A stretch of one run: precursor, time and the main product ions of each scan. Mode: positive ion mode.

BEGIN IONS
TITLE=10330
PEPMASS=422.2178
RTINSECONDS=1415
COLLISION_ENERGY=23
258.093 100
109.903 87
393.364 84
113.915 76
END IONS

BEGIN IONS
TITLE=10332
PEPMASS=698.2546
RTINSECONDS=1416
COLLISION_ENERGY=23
295.103 100
80.948 81
624.349 79
677.918 79
228.964 68
611.891 64
91.054 63
504.462 61
426.866 59
80.967 56
90.866 50
END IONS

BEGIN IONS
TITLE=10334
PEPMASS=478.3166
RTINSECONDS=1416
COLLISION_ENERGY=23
415.796 100
56.672 95
61.227 93
73.283 91
65.643 88
63.879 83
60.030 80
63.825 75
END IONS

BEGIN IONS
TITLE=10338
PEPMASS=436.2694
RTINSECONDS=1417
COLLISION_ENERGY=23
202.090 100
405.219 55
228.964 54
234.283 51
267.769 51
END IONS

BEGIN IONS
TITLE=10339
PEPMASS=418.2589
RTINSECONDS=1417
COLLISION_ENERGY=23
331.985 100
236.294 96
241.941 92
228.969 88
76.986 85
END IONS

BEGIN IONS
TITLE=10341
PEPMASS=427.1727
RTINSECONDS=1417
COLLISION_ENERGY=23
427.172 100
228.968 20
191.783 17
171.949 15
105.946 15
169.212 15
68.914 14
END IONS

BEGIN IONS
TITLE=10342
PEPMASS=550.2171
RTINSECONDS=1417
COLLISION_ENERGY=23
525.149 100
260.957 91
126.167 89
238.069 84
END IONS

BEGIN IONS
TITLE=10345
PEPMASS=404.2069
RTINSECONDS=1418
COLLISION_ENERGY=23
228.968 100
338.023 87
212.010 77
109.880 76
END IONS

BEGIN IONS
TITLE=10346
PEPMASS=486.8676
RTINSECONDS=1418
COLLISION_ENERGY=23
109.042 100
88.039 99
130.617 90
89.600 90
112.313 86
60.367 82
116.495 82
79.089 80
END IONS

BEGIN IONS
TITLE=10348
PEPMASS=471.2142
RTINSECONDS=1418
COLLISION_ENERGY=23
471.215 100
202.089 44
107.090 26
99.080 25
98.908 24
346.042 24
355.974 23
405.306 22
223.101 22
203.069 22
END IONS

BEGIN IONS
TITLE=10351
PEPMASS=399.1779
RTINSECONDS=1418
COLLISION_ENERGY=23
399.178 100
228.967 3
289.939 2
149.866 2
END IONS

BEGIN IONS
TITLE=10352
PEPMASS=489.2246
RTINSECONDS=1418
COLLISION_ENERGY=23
489.225 100
183.859 6
400.986 5
421.513 5
230.915 5
182.097 5
258.117 5
END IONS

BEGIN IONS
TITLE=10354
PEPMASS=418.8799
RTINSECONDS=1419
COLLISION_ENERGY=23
333.029 100
350.894 91
320.222 84
346.243 83
274.060 82
END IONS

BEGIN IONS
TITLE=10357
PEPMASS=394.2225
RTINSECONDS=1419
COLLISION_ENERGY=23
114.577 100
63.619 93
171.457 92
126.415 90
156.219 86
59.400 84
55.950 76
END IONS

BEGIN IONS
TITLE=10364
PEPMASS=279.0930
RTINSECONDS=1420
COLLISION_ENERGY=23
279.093 100
228.969 13
202.090 9
121.091 6
213.131 6
217.943 6
53.913 6
79.892 6
172.185 6
END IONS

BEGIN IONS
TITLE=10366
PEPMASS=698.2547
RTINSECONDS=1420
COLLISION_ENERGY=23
202.078 100
80.948 26
610.717 25
182.021 23
309.035 21
85.891 19
420.847 18
END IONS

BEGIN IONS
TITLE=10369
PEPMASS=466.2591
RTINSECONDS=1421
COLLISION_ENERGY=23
202.078 100
228.960 30
228.975 25
238.954 17
117.886 13
END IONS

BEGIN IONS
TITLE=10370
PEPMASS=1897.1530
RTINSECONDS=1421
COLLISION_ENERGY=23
202.078 100
228.965 27
286.432 26
194.733 25
208.508 25
538.585 24
183.541 24
592.804 23
448.495 22
624.898 22
970.833 22
END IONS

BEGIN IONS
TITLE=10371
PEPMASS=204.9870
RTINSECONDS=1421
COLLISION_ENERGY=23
204.987 100
202.078 58
88.978 18
140.831 13
END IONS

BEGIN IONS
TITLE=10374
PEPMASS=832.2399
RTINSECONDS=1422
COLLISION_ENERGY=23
355.070 100
202.078 39
299.062 25
429.090 18
359.028 15
415.036 14
281.051 13
812.829 11
221.084 11
246.720 9
203.081 9
228.971 8
232.794 8
239.096 8
469.328 8
473.767 8
552.879 7
END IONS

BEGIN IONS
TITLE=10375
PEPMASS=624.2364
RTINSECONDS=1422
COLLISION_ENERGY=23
202.078 100
74.019 17
99.196 17
177.582 17
167.314 16
271.557 16
88.978 16
275.506 15
84.364 15
267.470 15
111.421 15
220.413 14
179.660 14
END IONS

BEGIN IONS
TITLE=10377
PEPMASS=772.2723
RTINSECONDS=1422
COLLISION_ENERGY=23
202.078 100
228.969 27
435.812 26
80.948 25
363.718 25
295.081 25
295.102 25
746.486 24
240.956 23
709.173 22
END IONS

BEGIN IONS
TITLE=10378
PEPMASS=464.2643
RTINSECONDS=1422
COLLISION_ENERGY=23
202.078 100
97.108 17
212.089 15
227.147 15
END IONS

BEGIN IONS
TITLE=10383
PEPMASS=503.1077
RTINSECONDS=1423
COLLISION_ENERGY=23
202.078 100
415.038 58
299.062 37
228.971 29
503.107 27
443.374 24
281.051 23
359.029 22
237.914 21
307.203 20
246.997 19
149.045 19
147.035 19
95.114 17
330.095 17
END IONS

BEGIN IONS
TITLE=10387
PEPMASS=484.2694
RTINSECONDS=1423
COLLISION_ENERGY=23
484.276 100
415.004 70
91.947 61
420.764 57
271.990 54
169.134 53
127.161 51
55.897 49
END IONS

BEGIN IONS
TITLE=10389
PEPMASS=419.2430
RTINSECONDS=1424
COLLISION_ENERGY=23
228.963 100
74.024 45
121.107 40
100.101 40
229.737 39
120.159 39
121.118 37
END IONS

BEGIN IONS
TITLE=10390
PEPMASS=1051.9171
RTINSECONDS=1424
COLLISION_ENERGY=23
202.089 100
340.893 61
406.233 54
495.459 51
267.953 46
219.071 46
228.964 44
END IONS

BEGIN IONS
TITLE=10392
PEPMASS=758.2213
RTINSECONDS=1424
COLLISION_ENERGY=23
299.062 100
429.089 62
503.107 51
355.070 45
415.037 37
359.029 34
281.051 34
239.096 19
225.043 14
221.085 14
341.018 12
295.104 11
149.045 11
202.089 10
167.056 9
758.224 7
88.978 7
348.215 6
107.967 6
689.419 6
619.282 6
196.911 5
327.339 5
509.434 5
198.837 5
112.970 5
END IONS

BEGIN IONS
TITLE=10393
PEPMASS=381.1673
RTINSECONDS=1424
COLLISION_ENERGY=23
381.167 100
202.089 12
285.920 6
108.115 6
195.983 6
101.968 5
END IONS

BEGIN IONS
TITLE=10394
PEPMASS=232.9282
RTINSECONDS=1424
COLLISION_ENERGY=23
228.973 100
198.948 49
155.204 41
END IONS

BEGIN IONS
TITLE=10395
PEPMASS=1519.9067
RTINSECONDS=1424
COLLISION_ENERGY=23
228.963 100
1421.063 25
222.141 22
1349.006 22
617.007 21
1230.605 20
786.833 20
273.524 20
278.588 20
968.984 19
293.906 19
603.937 19
167.549 18
END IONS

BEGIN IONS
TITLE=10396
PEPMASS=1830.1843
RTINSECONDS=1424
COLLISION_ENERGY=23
956.684 100
1686.229 94
1633.776 91
1267.138 88
289.015 87
1359.514 86
936.967 83
855.322 79
173.633 74
236.366 73
END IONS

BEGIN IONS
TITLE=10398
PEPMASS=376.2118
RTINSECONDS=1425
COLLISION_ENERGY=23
334.038 100
55.922 86
263.730 79
152.019 78
196.991 78
113.096 75
END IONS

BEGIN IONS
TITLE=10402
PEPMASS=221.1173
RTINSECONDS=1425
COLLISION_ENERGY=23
221.117 100
90.977 24
126.957 5
193.122 5
END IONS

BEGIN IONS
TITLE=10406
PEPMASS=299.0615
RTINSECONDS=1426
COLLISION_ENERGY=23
228.970 100
202.089 34
83.030 25
169.897 23
284.349 22
95.981 21
90.929 21
122.036 21
72.004 20
116.113 19
END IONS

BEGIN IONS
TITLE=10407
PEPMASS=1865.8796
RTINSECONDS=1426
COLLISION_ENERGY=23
1582.947 100
228.970 92
1424.644 85
340.445 76
308.295 73
225.426 72
518.200 71
END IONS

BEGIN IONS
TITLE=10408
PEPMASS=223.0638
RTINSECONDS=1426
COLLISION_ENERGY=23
223.064 100
82.075 23
56.010 22
END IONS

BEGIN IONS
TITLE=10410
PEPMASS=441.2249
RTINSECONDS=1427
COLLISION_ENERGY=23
441.224 100
380.351 4
103.076 4
58.913 3
376.135 3
181.927 3
67.036 3
66.983 3
END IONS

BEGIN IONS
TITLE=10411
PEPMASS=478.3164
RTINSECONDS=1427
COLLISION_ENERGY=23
129.502 100
55.504 92
139.175 88
198.605 86
51.290 83
56.242 79
END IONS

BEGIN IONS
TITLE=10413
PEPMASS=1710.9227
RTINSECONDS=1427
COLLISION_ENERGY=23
771.257 100
918.064 96
399.501 96
300.928 92
157.337 80
END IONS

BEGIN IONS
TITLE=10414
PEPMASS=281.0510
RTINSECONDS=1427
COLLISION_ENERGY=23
281.051 100
133.008 38
168.061 37
183.992 36
87.879 34
END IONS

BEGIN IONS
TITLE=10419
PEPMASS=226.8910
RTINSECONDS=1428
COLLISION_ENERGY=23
226.892 100
144.104 64
81.089 58
END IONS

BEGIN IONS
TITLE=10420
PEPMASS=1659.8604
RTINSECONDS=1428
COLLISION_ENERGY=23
553.892 100
287.570 90
283.473 88
200.839 86
283.693 81
169.880 80
END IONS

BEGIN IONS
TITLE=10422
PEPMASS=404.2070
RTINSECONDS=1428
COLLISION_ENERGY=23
63.214 100
50.113 92
233.244 91
376.594 91
54.442 88
73.914 87
360.949 85
88.317 84
END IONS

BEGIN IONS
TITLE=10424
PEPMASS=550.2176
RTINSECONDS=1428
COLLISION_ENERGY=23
202.089 100
102.763 58
104.110 54
85.277 54
157.426 53
301.264 53
65.757 51
104.798 50
76.843 47
END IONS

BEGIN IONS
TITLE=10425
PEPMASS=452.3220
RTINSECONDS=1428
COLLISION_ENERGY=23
228.960 100
200.787 33
55.207 31
52.143 30
151.793 29
399.558 29
52.409 28
57.850 27
80.264 27
END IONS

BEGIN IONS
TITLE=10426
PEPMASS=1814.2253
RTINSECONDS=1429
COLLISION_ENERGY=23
202.089 100
1174.287 67
225.582 65
526.979 61
268.845 55
715.176 55
412.946 55
336.899 54
368.536 53
409.020 53
250.342 50
174.599 49
END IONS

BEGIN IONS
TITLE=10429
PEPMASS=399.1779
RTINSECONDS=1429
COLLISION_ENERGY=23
399.178 100
228.970 3
389.304 3
148.176 2
362.336 2
339.081 2
END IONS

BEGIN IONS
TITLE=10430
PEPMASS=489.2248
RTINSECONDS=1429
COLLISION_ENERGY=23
489.225 100
202.089 12
267.205 6
167.109 6
327.845 6
187.809 5
175.167 5
260.811 5
END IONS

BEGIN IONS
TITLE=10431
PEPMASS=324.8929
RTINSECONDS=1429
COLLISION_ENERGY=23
228.967 100
221.779 90
129.098 78
52.898 76
109.122 71
75.044 67
82.947 67
199.043 65
215.252 65
315.033 64
72.074 64
END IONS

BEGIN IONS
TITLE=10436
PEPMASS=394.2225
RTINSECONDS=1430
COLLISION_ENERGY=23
197.121 100
154.223 99
111.425 91
376.652 89
86.713 88
68.104 88
110.182 87
83.168 82
137.821 82
END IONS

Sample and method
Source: Homo sapiens
MS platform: Thermo Orbitrap Exploris 240
Strain: HFF-hTERT fibroblasts
Material: cultured fibroblast cells
Treatment: mock infection
Time: 72 hours post infection
This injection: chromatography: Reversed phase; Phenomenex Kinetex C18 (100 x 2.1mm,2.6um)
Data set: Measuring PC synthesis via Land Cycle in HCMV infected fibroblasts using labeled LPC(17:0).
